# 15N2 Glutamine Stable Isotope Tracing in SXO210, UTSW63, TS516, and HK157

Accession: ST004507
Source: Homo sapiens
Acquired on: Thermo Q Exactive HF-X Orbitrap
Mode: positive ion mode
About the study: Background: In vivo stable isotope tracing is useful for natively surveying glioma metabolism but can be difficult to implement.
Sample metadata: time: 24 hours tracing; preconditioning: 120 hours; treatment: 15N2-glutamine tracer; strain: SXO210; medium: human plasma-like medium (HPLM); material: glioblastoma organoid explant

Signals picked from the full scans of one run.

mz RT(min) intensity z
392.020 5.87 1.7e5 -
119.120 5.89 6.9e5 -
72.081 5.89 4.9e5 -
117.785 5.89 3.7e5 -
242.099 5.89 3.6e5 -
345.218 5.89 3.4e5 -
166.122 5.89 3.3e5 -
166.107 5.89 3.0e5 -
376.047 5.89 2.7e5 -
202.107 5.89 2.5e5 -
74.060 5.89 2.4e5 -
223.063 5.89 2.2e5 -
81.045 5.89 2.0e5 -
355.069 5.89 1.9e5 -
458.346 5.89 1.6e5 -
162.129 5.91 1.7e6 -
116.107 5.91 3.4e5 -
91.054 5.91 2.5e5 -
462.145 5.93 1.3e6 -
429.087 5.93 4.2e5 -
446.118 5.93 3.2e5 -
161.165 5.93 3.0e5 -
230.139 5.93 2.9e5 -
185.165 5.95 3.3e5 -
213.098 5.95 3.0e5 -
149.023 5.95 2.2e5 -
116.071 5.95 2.0e5 -
369.121 5.95 1.7e5 -
178.122 5.95 1.2e5 -
130.159 5.95 9.7e4 -
123.941 5.97 3.1e5 -
86.060 5.97 1.8e5 -
101.107 5.97 1.6e5 -
126.102 5.97 1.3e5 -
213.159 5.97 8.9e4 -
502.373 5.97 5.9e4 -
199.157 5.97 5.8e4 -
287.243 5.97 4.6e4 -
79.990 5.99 3.8e5 -
419.315 5.99 1.1e5 -
98.071 5.99 7.5e4 -
115.123 6.01 1.6e6 -
111.092 6.01 5.4e5 -
139.914 6.01 2.2e5 -
293.895 6.01 2.1e5 -
372.100 6.01 9.8e4 -
373.097 6.01 8.7e4 -
225.029 6.01 8.6e4 -
241.154 6.01 8.5e4 -
195.122 6.01 8.1e4 -
95.085 6.01 6.6e4 -
158.154 6.03 9.2e5 -
107.967 6.03 6.7e5 -
335.105 6.03 4.7e5 1
239.094 6.03 1.9e5 -
224.892 6.03 1.3e5 -
309.869 6.03 1.3e5 -
262.110 6.03 1.1e5 -
133.099 6.03 1.1e5 -
378.873 6.03 9.9e4 -
152.107 6.03 9.4e4 -
394.847 6.03 8.7e4 -
184.003 6.03 8.6e4 -
132.105 6.03 7.3e4 -
87.093 6.03 6.5e4 -
71.060 6.03 6.1e4 -
388.127 6.03 5.4e4 -
132.130 6.03 4.9e4 -
134.117 6.05 5.7e5 -
247.166 6.05 3.9e5 1
133.133 6.05 2.8e5 -
138.055 6.05 1.8e5 -
311.134 6.05 9.5e4 -
233.213 6.05 7.3e4 -
252.170 6.05 6.9e4 -
228.196 6.05 6.0e4 -
87.092 6.07 1.8e5 -
125.107 6.07 1.6e5 -
152.047 6.07 7.1e4 -
88.022 6.07 6.3e4 -
98.096 6.07 6.3e4 -
120.102 6.07 5.7e4 -
414.320 6.07 5.2e4 -
99.092 6.07 4.5e4 -
304.299 6.09 8.2e5 1
332.330 6.09 4.8e5 1
248.157 6.09 1.4e5 -
94.065 6.09 4.7e4 -
372.104 6.09 4.3e4 -
124.087 6.10 1.0e6 -
160.901 6.12 4.2e5 -
546.399 6.12 5.6e4 -
590.425 6.12 5.5e4 -
212.104 6.14 1.4e5 -
190.107 6.14 5.2e4 -
244.092 6.16 2.6e5 -
266.074 6.16 1.8e5 -
160.097 6.16 1.4e5 -
283.045 6.16 4.7e4 -
112.050 6.18 1.0e6 1
